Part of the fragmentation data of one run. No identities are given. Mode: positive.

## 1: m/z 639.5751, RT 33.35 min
68.979 = 4,
81.036 = 4,
83.092 = 4,
95.093 = 9,
96.123 = 5,
97.070 = 4,
108.942 = 5,
121.095 = 5,
184.136 = 4,
247.203 = 6,
265.168 = 5,
284.288 = 4,
326.948 = 5,
337.223 = 10,
339.287 = 73,
340.218 = 79,
341.262 = 6,
387.777 = 4,
430.725 = 4,
445.977 = 4,
457.756 = 6,
464.507 = 4,
515.897 = 4,
541.733 = 4,
583.390 = 15,
604.522 = 68,
621.622 = 8,
639.572 = 100

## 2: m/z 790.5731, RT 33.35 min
86.058 = 4,
184.099 = 100,
185.048 = 24,
186.078 = 13,
731.561 = 5

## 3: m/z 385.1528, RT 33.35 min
72.980 = 13,
74.036 = 13,
90.970 = 26,
99.034 = 10,
148.994 = 39,
149.882 = 9,
166.854 = 20,
221.150 = 18,
222.284 = 9,
223.013 = 59,
225.009 = 55,
226.112 = 19,
227.069 = 100,
239.086 = 27,
240.235 = 12,
240.975 = 51,
246.150 = 20,
282.983 = 15,
284.900 = 12,
294.981 = 11,
297.157 = 16,
298.999 = 20,
300.074 = 12,
301.081 = 20,
331.167 = 12,
359.005 = 19,
369.058 = 12,
370.387 = 13

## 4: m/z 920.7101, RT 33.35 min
86.036 = 6,
184.046 = 100,
306.742 = 2,
652.585 = 9,
669.739 = 3,
776.544 = 3,
835.740 = 16,
852.950 = 2,
861.568 = 2

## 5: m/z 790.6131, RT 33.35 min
86.116 = 6,
146.943 = 2,
184.025 = 67,
185.066 = 16,
186.070 = 9,
313.976 = 2,
314.349 = 100,
608.506 = 3,
732.550 = 7,
774.319 = 22

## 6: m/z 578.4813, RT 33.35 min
67.021 = 17,
69.013 = 10,
71.084 = 11,
80.988 = 26,
83.108 = 18,
84.999 = 15,
95.047 = 26,
97.049 = 12,
109.040 = 22,
110.013 = 14,
123.131 = 12,
136.137 = 10,
149.135 = 8,
165.096 = 13,
243.078 = 8,
265.140 = 19,
266.254 = 22,
266.971 = 48,
271.012 = 24,
282.847 = 20,
283.187 = 18,
307.132 = 84,
369.113 = 8,
518.164 = 8,
531.474 = 100,
545.152 = 14,
560.445 = 17,
561.462 = 57

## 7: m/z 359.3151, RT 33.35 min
54.968 = 5,
56.971 = 23,
69.022 = 4,
71.048 = 18,
73.005 = 4,
74.951 = 5,
80.985 = 17,
83.118 = 5,
84.991 = 14,
91.064 = 6,
95.059 = 15,
97.077 = 13,
98.947 = 100,
99.994 = 30,
109.065 = 8,
111.137 = 8,
123.046 = 15,
135.128 = 8,
147.070 = 4,
165.013 = 4,
177.041 = 8,
191.093 = 6,
197.024 = 5,
201.176 = 5,
229.199 = 5,
238.060 = 5,
270.181 = 17,
341.309 = 21

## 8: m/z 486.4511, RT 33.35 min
57.002 = 8,
59.982 = 100,
72.999 = 6,
73.933 = 9,
83.115 = 6,
88.044 = 6,
121.084 = 5,
123.001 = 6,
135.134 = 5,
153.081 = 6,
155.867 = 6,
165.082 = 9,
185.090 = 12,
201.957 = 10,
293.263 = 5,
310.234 = 6,
336.089 = 6,
359.091 = 13,
359.847 = 8,
374.889 = 10,
376.220 = 6,
402.756 = 8,
415.272 = 10,
429.442 = 4,
430.159 = 5,
433.207 = 8,
433.795 = 9,
451.139 = 4

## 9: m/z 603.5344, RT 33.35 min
67.004 = 25,
69.062 = 20,
71.052 = 13,
78.998 = 6,
81.093 = 40,
83.055 = 19,
85.105 = 10,
93.128 = 7,
97.011 = 21,
109.069 = 26,
111.079 = 12,
121.110 = 16,
123.077 = 19,
133.059 = 5,
135.132 = 11,
137.106 = 8,
149.145 = 7,
163.066 = 5,
247.263 = 6,
252.232 = 100,
252.892 = 8,
253.291 = 60,
263.172 = 19,
265.272 = 9,
400.789 = 8,
428.691 = 8,
455.861 = 10,
585.615 = 8

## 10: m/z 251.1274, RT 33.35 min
40.965 = 3,
57.053 = 12,
58.993 = 100,
69.071 = 3,
71.061 = 3,
81.014 = 4,
82.993 = 2,
92.981 = 4,
95.037 = 11,
98.982 = 21,
107.107 = 3,
109.041 = 3,
111.069 = 2,
117.085 = 3,
119.986 = 8,
121.102 = 3,
135.136 = 2,
149.019 = 34,
151.901 = 2,
153.036 = 6,
163.108 = 5,
175.074 = 4,
176.921 = 3,
191.069 = 5,
193.048 = 2,
205.202 = 3,
208.977 = 3,
233.156 = 11

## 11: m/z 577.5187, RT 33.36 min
67.065 = 25,
69.054 = 43,
71.070 = 56,
80.952 = 61,
83.038 = 84,
93.123 = 9,
95.073 = 100,
97.108 = 41,
107.027 = 14,
109.869 = 6,
111.072 = 36,
123.152 = 30,
124.978 = 7,
135.165 = 25,
137.077 = 17,
149.109 = 7,
165.093 = 8,
167.152 = 8,
177.189 = 7,
221.197 = 13,
236.224 = 7,
239.219 = 32,
247.187 = 7,
264.252 = 12,
265.260 = 51,
465.274 = 10,
541.385 = 9,
559.387 = 11

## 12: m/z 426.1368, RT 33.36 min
57.087 = 14,
69.035 = 9,
71.097 = 12,
83.015 = 6,
97.057 = 7,
101.025 = 35,
123.139 = 7,
133.090 = 6,
137.156 = 7,
154.955 = 7,
183.926 = 9,
202.198 = 9,
228.977 = 51,
231.032 = 6,
270.965 = 34,
271.272 = 8,
284.213 = 8,
292.084 = 8,
320.263 = 10,
349.194 = 21,
355.918 = 100,
356.685 = 17,
369.874 = 5,
373.330 = 13,
383.844 = 38,
384.219 = 16,
391.321 = 7,
409.031 = 7

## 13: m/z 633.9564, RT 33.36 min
252.297 = 11,
253.275 = 9,
264.263 = 100,
265.267 = 85,
282.297 = 18,
283.322 = 13,
355.773 = 4,
383.761 = 6,
384.895 = 2,
425.785 = 6,
426.967 = 2,
439.893 = 2,
440.686 = 3,
467.810 = 7,
482.664 = 2,
509.859 = 8,
510.919 = 2,
524.822 = 4,
551.959 = 8,
603.646 = 3,
615.775 = 9

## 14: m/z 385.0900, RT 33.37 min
54.939 = 3,
73.063 = 10,
91.079 = 11,
99.093 = 18,
102.099 = 6,
122.997 = 4,
149.077 = 12,
159.884 = 4,
166.922 = 11,
193.018 = 3,
201.862 = 2,
221.117 = 31,
225.074 = 76,
227.147 = 12,
239.016 = 40,
243.882 = 3,
295.124 = 12,
298.928 = 22,
313.129 = 4,
334.736 = 4,
356.771 = 100

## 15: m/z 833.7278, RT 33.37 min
86.098 = 15,
87.083 = 2,
125.058 = 3,
146.938 = 15,
184.138 = 81,
185.034 = 20,
186.083 = 11,
187.050 = 3,
628.540 = 4,
649.667 = 7,
650.576 = 100,
651.375 = 2,
774.608 = 50

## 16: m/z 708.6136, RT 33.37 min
69.049 = 13,
95.058 = 13,
119.065 = 12,
135.094 = 24,
184.148 = 62,
185.129 = 21,
185.983 = 14,
409.076 = 25,
409.418 = 39,
411.291 = 36,
435.194 = 19,
437.538 = 22,
463.180 = 13,
463.553 = 22,
491.397 = 18,
503.951 = 14,
518.301 = 12,
519.288 = 16,
520.152 = 15,
521.315 = 18,
547.423 = 31,
575.572 = 53,
607.384 = 36,
637.520 = 14,
649.419 = 13,
663.629 = 27,
673.539 = 17,
708.605 = 100

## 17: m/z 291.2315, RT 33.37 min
56.920 = 57,
58.977 = 30,
69.064 = 21,
70.902 = 17,
81.082 = 26,
83.088 = 16,
85.084 = 35,
95.106 = 17,
97.012 = 10,
101.011 = 13,
104.909 = 37,
109.066 = 37,
111.028 = 12,
121.050 = 100,
123.042 = 43,
136.988 = 13,
147.103 = 18,
175.028 = 21,
179.016 = 21,
189.224 = 24,
197.155 = 32,
203.125 = 14,
213.085 = 21,
231.268 = 18,
245.046 = 12,
249.190 = 14,
263.229 = 10,
273.041 = 17

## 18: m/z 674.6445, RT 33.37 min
184.018 = 12,
250.130 = 11,
252.132 = 9,
262.200 = 46,
264.211 = 32,
290.235 = 18,
292.271 = 34,
326.301 = 13,
354.910 = 30,
369.760 = 15,
370.849 = 15,
372.406 = 10,
382.925 = 55,
397.732 = 30,
398.792 = 16,
424.755 = 91,
425.778 = 13,
439.859 = 28,
466.802 = 71,
467.350 = 19,
482.061 = 11,
508.876 = 66,
523.910 = 67,
524.878 = 14,
537.999 = 12,
550.637 = 10,
551.046 = 100,
638.731 = 11

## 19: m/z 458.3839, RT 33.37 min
56.982 = 6,
67.061 = 4,
70.987 = 12,
73.950 = 4,
88.069 = 16,
101.060 = 4,
102.138 = 8,
109.107 = 28,
127.017 = 100,
132.986 = 8,
153.125 = 16,
173.176 = 6,
181.059 = 17,
184.119 = 6,
184.879 = 10,
185.180 = 12,
199.067 = 19,
203.082 = 47,
212.133 = 5,
224.065 = 4,
228.267 = 4,
245.011 = 6,
308.098 = 26,
315.280 = 10,
325.973 = 6,
402.095 = 4,
426.399 = 6,
441.404 = 4

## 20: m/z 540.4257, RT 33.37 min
89.046 = 6,
95.078 = 6,
101.032 = 3,
102.029 = 11,
123.053 = 16,
133.049 = 12,
143.092 = 4,
151.022 = 3,
202.048 = 9,
226.021 = 3,
235.752 = 3,
283.156 = 11,
299.887 = 4,
300.975 = 6,
303.005 = 4,
326.735 = 2,
327.277 = 3,
335.189 = 3,
340.274 = 100,
366.396 = 3,
397.161 = 4,
419.067 = 3,
469.313 = 4,
498.362 = 3,
507.342 = 6,
522.441 = 3,
522.793 = 4,
523.414 = 7

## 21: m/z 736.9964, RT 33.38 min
85.955 = 11,
183.934 = 30,
186.013 = 12,
387.913 = 12,
393.792 = 12,
398.983 = 28,
426.782 = 59,
441.773 = 17,
468.861 = 48,
483.027 = 22,
483.940 = 26,
496.208 = 32,
511.065 = 62,
525.847 = 62,
529.959 = 17,
537.904 = 19,
552.806 = 25,
553.192 = 21,
555.013 = 18,
575.406 = 14,
578.509 = 23,
582.932 = 26,
585.148 = 16,
616.910 = 33,
619.829 = 39,
620.431 = 22,
624.009 = 18,
658.866 = 100

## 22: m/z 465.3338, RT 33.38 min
56.970 = 18,
70.919 = 11,
72.978 = 16,
91.072 = 27,
95.044 = 12,
109.108 = 9,
111.019 = 17,
121.047 = 9,
123.138 = 13,
135.179 = 13,
149.066 = 20,
152.965 = 10,
166.964 = 14,
171.169 = 11,
209.065 = 10,
247.203 = 11,
316.994 = 9,
344.117 = 12,
359.881 = 38,
360.320 = 16,
360.894 = 33,
361.257 = 18,
361.884 = 100,
362.351 = 12,
405.469 = 21,
429.339 = 20,
430.082 = 10,
432.114 = 49

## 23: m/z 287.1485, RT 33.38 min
54.905 = 32,
57.068 = 27,
62.944 = 21,
64.915 = 19,
69.032 = 46,
81.075 = 23,
83.119 = 23,
95.029 = 11,
98.991 = 100,
111.027 = 41,
121.007 = 12,
123.032 = 28,
125.153 = 16,
132.986 = 18,
135.161 = 24,
149.119 = 19,
156.992 = 13,
160.892 = 12,
161.938 = 18,
175.046 = 13,
185.199 = 14,
217.915 = 13,
227.081 = 16,
229.243 = 12,
241.077 = 12,
268.960 = 31,
269.263 = 16,
270.933 = 13

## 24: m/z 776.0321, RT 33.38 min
184.053 = 33,
314.364 = 11,
315.365 = 44,
316.336 = 22,
356.800 = 19,
384.824 = 38,
399.764 = 9,
400.982 = 14,
426.840 = 52,
440.876 = 11,
442.032 = 21,
442.711 = 11,
468.881 = 40,
483.811 = 28,
510.973 = 100,
514.721 = 26,
515.093 = 26,
515.707 = 10,
521.893 = 9,
526.909 = 17,
542.926 = 50,
553.012 = 13,
565.015 = 11,
578.962 = 39,
591.975 = 21,
592.789 = 8,
605.961 = 29,
716.031 = 48

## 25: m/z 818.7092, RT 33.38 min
86.045 = 5,
125.003 = 2,
146.980 = 2,
184.142 = 100,
185.071 = 23,
186.026 = 13,
635.570 = 7,
759.555 = 7,
818.706 = 9

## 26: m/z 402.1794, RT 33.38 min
72.981 = 9,
96.960 = 3,
99.104 = 100,
100.080 = 35,
129.079 = 11,
138.951 = 7,
149.100 = 22,
149.992 = 6,
156.999 = 14,
167.095 = 13,
167.991 = 6,
171.163 = 38,
185.024 = 14,
221.002 = 26,
222.123 = 32,
225.063 = 51,
226.007 = 54,
227.901 = 6,
238.998 = 29,
240.087 = 26,
295.078 = 11,
296.063 = 51,
299.076 = 12,
300.050 = 24,
313.235 = 7,
314.263 = 16,
361.249 = 4,
385.392 = 9

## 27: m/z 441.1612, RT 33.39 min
56.958 = 5,
70.968 = 3,
81.091 = 3,
83.042 = 4,
95.125 = 5,
97.051 = 5,
99.084 = 100,
109.080 = 6,
121.059 = 3,
123.119 = 3,
143.012 = 3,
152.955 = 4,
158.985 = 9,
181.048 = 3,
247.108 = 4,
265.266 = 6,
315.008 = 3,
315.309 = 4,
328.948 = 4,
329.271 = 4,
341.369 = 4,
352.117 = 45,
356.967 = 7,
370.694 = 8,
371.182 = 4,
381.333 = 11,
385.166 = 7,
398.872 = 3

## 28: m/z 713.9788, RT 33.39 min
357.052 = 11,
384.842 = 82,
385.347 = 8,
398.766 = 8,
399.881 = 15,
400.992 = 12,
426.794 = 100,
441.406 = 8,
441.843 = 25,
467.842 = 9,
468.877 = 76,
472.791 = 7,
479.746 = 8,
483.913 = 39,
495.881 = 13,
510.935 = 98,
514.786 = 39,
515.861 = 16,
522.073 = 12,
526.962 = 10,
536.764 = 7,
537.731 = 10,
542.875 = 34,
563.990 = 19,
564.779 = 11,
578.919 = 65,
592.074 = 28,
606.071 = 45

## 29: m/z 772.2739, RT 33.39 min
86.079 = 13,
146.944 = 27,
149.088 = 3,
183.966 = 50,
184.992 = 8,
221.111 = 6,
222.055 = 4,
224.985 = 6,
239.119 = 8,
240.039 = 7,
295.316 = 4,
314.361 = 65,
315.318 = 100,
383.829 = 6,
425.754 = 4,
467.827 = 4,
482.903 = 4,
509.952 = 8,
513.778 = 4,
541.930 = 9,
570.594 = 28,
577.934 = 6,
592.592 = 50,
605.007 = 3,
651.722 = 4,
714.993 = 8,
716.535 = 36,
716.996 = 4

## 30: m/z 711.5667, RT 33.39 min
94.994 = 4,
225.179 = 2,
265.004 = 2,
412.968 = 3,
528.657 = 3,
543.320 = 4,
570.576 = 100,
599.537 = 23,
640.177 = 3,
652.543 = 6,
655.149 = 3,
655.607 = 14

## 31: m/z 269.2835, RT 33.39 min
42.930 = 3,
54.977 = 37,
56.921 = 21,
69.014 = 13,
71.058 = 5,
81.073 = 9,
83.049 = 11,
85.078 = 7,
95.089 = 7,
97.129 = 10,
99.088 = 100,
107.062 = 4,
109.123 = 9,
111.011 = 4,
121.122 = 4,
123.009 = 7,
149.056 = 4,
152.947 = 3,
159.135 = 4,
195.067 = 7,
199.052 = 3,
208.932 = 5,
213.057 = 10,
223.024 = 3,
227.133 = 4,
233.071 = 4,
241.187 = 4,
251.197 = 6

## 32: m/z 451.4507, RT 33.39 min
55.066 = 12,
56.989 = 58,
68.954 = 25,
71.088 = 43,
81.000 = 16,
83.069 = 35,
95.072 = 21,
97.059 = 46,
107.055 = 14,
111.089 = 26,
121.132 = 36,
123.148 = 28,
125.134 = 22,
135.075 = 41,
137.056 = 16,
139.081 = 32,
140.993 = 12,
143.047 = 14,
149.070 = 49,
153.171 = 13,
163.116 = 42,
167.052 = 16,
209.194 = 20,
219.138 = 82,
223.253 = 11,
237.151 = 100,
255.099 = 11,
433.455 = 12

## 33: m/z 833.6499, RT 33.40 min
86.069 = 12,
146.990 = 12,
184.075 = 71,
185.096 = 11,
186.103 = 8,
628.534 = 6,
649.529 = 6,
649.921 = 3,
650.581 = 100,
774.586 = 44

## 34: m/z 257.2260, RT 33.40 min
54.938 = 26,
57.025 = 100,
67.001 = 14,
69.071 = 30,
71.045 = 23,
81.027 = 23,
95.051 = 34,
97.085 = 15,
108.016 = 47,
109.140 = 33,
119.147 = 15,
121.116 = 22,
130.986 = 20,
133.125 = 18,
136.116 = 18,
142.090 = 26,
144.972 = 23,
147.035 = 18,
149.088 = 14,
159.066 = 22,
173.102 = 14,
175.047 = 18,
183.103 = 53,
196.960 = 19,
201.131 = 48,
211.146 = 25,
229.093 = 16,
239.205 = 19

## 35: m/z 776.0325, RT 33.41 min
184.115 = 16,
358.777 = 21,
385.744 = 22,
386.698 = 56,
387.212 = 19,
401.743 = 18,
428.820 = 60,
443.792 = 28,
444.742 = 17,
468.962 = 18,
469.950 = 15,
470.833 = 73,
485.858 = 34,
511.892 = 18,
512.816 = 89,
513.217 = 23,
515.751 = 13,
516.892 = 76,
527.902 = 18,
528.834 = 34,
544.788 = 51,
554.784 = 17,
566.939 = 15,
580.928 = 70,
593.898 = 35,
608.009 = 67,
612.793 = 16,
718.015 = 100

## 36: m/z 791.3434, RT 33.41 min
86.072 = 8,
125.122 = 2,
146.939 = 4,
184.068 = 100,
185.037 = 5,
264.222 = 4,
314.249 = 11,
315.319 = 15,
427.226 = 3,
569.503 = 3,
651.624 = 4,
668.731 = 30,
733.523 = 6,
775.365 = 8

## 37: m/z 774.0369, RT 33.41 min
73.097 = 12,
91.014 = 10,
149.080 = 40,
166.983 = 29,
184.058 = 90,
220.876 = 12,
221.202 = 55,
222.015 = 50,
225.117 = 87,
226.115 = 24,
227.000 = 15,
227.998 = 10,
239.081 = 100,
240.023 = 39,
295.065 = 58,
296.105 = 40,
299.021 = 54,
299.989 = 41,
355.143 = 10,
369.053 = 34,
370.001 = 27,
381.655 = 13,
423.860 = 15,
465.798 = 12,
507.865 = 33,
539.921 = 21,
649.589 = 13,
713.301 = 9

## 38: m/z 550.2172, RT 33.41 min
148.982 = 4,
221.059 = 6,
222.126 = 6,
223.011 = 8,
225.241 = 5,
226.111 = 4,
227.085 = 5,
239.093 = 9,
240.074 = 9,
240.974 = 8,
242.049 = 4,
297.014 = 4,
299.058 = 3,
301.031 = 3,
355.803 = 4,
356.207 = 5,
356.792 = 30,
369.870 = 3,
371.096 = 3,
371.974 = 4,
384.757 = 100,
426.816 = 73,
440.171 = 4,
440.945 = 3,
441.342 = 3,
468.857 = 42,
497.303 = 10,
510.999 = 15

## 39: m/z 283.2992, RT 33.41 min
54.974 = 10,
88.057 = 34,
142.148 = 100

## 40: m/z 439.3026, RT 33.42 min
56.983 = 8,
67.033 = 2,
95.127 = 2,
102.062 = 5,
327.060 = 84,
379.226 = 8,
383.219 = 100

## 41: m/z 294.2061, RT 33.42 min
56.962 = 27,
101.104 = 14,
102.061 = 4,
122.954 = 14,
124.005 = 11,
135.957 = 3,
136.894 = 3,
149.062 = 4,
150.043 = 3,
157.039 = 6,
161.034 = 39,
163.027 = 4,
164.149 = 4,
164.988 = 16,
171.018 = 4,
175.100 = 11,
179.232 = 7,
193.114 = 4,
203.119 = 45,
221.043 = 100,
231.114 = 4,
234.008 = 3,
235.118 = 4,
238.177 = 5,
248.203 = 4,
251.922 = 4,
252.294 = 5,
277.162 = 6

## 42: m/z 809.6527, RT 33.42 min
86.118 = 7,
146.967 = 5,
184.103 = 100,
184.984 = 13,
604.607 = 5,
625.508 = 2,
626.580 = 23,
750.642 = 13

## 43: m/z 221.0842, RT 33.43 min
44.907 = 5,
55.001 = 3,
56.957 = 8,
67.084 = 3,
68.933 = 3,
72.980 = 14,
75.016 = 7,
80.994 = 3,
89.068 = 3,
91.021 = 15,
93.087 = 10,
95.082 = 4,
96.996 = 3,
98.971 = 2,
107.028 = 5,
109.097 = 4,
121.055 = 5,
123.045 = 3,
135.044 = 2,
139.118 = 4,
148.925 = 100,
162.909 = 3,
164.940 = 2,
167.068 = 4,
177.098 = 4,
181.067 = 3,
205.091 = 2,
208.825 = 5

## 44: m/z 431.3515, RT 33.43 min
57.038 = 25,
69.055 = 9,
71.053 = 20,
73.004 = 15,
81.011 = 9,
84.978 = 11,
90.973 = 18,
96.905 = 9,
102.138 = 13,
109.103 = 10,
135.044 = 10,
148.988 = 18,
151.058 = 41,
164.968 = 44,
166.142 = 18,
167.091 = 100,
179.091 = 9,
193.174 = 16,
207.049 = 22,
216.988 = 13,
220.983 = 20,
277.232 = 12,
312.197 = 10,
343.024 = 9,
359.004 = 11,
360.939 = 56,
385.391 = 12,
413.288 = 23

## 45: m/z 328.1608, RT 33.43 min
57.022 = 11,
57.996 = 3,
58.982 = 2,
68.936 = 4,
71.071 = 5,
73.089 = 5,
84.022 = 3,
85.025 = 4,
89.077 = 2,
89.993 = 3,
91.078 = 10,
95.116 = 4,
98.875 = 26,
99.976 = 3,
102.055 = 3,
111.147 = 3,
149.069 = 3,
221.078 = 78,
224.821 = 22,
225.191 = 17,
227.066 = 3,
233.052 = 5,
233.901 = 3,
239.150 = 100,
250.952 = 4,
254.011 = 3,
268.317 = 3,
275.133 = 5

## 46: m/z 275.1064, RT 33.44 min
57.041 = 9,
69.019 = 7,
81.091 = 8,
89.001 = 6,
95.050 = 19,
105.060 = 100,
107.020 = 10,
109.085 = 24,
111.097 = 11,
121.102 = 18,
123.147 = 35,
133.174 = 6,
135.085 = 11,
137.175 = 8,
144.943 = 6,
149.063 = 16,
155.062 = 5,
161.117 = 6,
163.025 = 6,
164.991 = 9,
173.203 = 6,
175.202 = 11,
187.112 = 10,
191.029 = 10,
197.036 = 38,
201.110 = 21,
219.114 = 7,
257.121 = 33

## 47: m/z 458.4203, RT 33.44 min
56.941 = 5,
71.065 = 7,
74.104 = 20,
107.089 = 5,
110.977 = 6,
124.992 = 8,
127.092 = 100,
133.055 = 10,
144.949 = 5,
152.862 = 7,
153.190 = 8,
181.052 = 45,
185.062 = 7,
198.949 = 30,
202.072 = 7,
203.142 = 61,
217.069 = 6,
283.068 = 9,
298.170 = 6,
308.299 = 61,
311.300 = 5,
315.176 = 15,
335.097 = 7,
341.132 = 6,
356.814 = 6,
387.358 = 5,
405.220 = 15,
441.184 = 11

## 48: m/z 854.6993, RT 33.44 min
86.059 = 7,
124.979 = 3,
146.958 = 4,
184.041 = 100,
184.960 = 11,
186.107 = 3,
651.627 = 4,
673.508 = 21,
797.547 = 4

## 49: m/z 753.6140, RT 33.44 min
86.041 = 4,
184.052 = 100,
185.061 = 31,
186.026 = 13,
570.607 = 9

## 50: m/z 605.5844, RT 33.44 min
67.031 = 6,
69.013 = 7,
71.013 = 5,
83.074 = 6,
85.096 = 5,
95.078 = 11,
97.064 = 8,
109.124 = 11,
135.100 = 5,
225.240 = 8,
236.235 = 15,
237.221 = 12,
250.222 = 6,
252.310 = 11,
253.236 = 7,
254.266 = 5,
263.880 = 6,
264.255 = 88,
264.856 = 6,
265.267 = 77,
282.226 = 14,
283.247 = 13,
299.324 = 100,
346.372 = 92,
570.544 = 72,
575.573 = 5,
587.624 = 7,
605.586 = 63

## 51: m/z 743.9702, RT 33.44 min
184.073 = 48,
184.939 = 7,
356.378 = 6,
371.911 = 7,
384.681 = 11,
399.847 = 6,
400.976 = 6,
412.816 = 31,
427.406 = 8,
427.833 = 25,
441.820 = 8,
454.483 = 15,
454.819 = 24,
455.192 = 14,
468.857 = 6,
469.803 = 31,
483.827 = 6,
485.870 = 6,
496.897 = 39,
511.257 = 8,
511.913 = 79,
525.749 = 17,
538.935 = 97,
578.807 = 13,
579.146 = 8,
599.994 = 6,
620.885 = 100,
701.718 = 12

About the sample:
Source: Homo sapiens
Mass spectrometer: Orbitrap Eclipse
Study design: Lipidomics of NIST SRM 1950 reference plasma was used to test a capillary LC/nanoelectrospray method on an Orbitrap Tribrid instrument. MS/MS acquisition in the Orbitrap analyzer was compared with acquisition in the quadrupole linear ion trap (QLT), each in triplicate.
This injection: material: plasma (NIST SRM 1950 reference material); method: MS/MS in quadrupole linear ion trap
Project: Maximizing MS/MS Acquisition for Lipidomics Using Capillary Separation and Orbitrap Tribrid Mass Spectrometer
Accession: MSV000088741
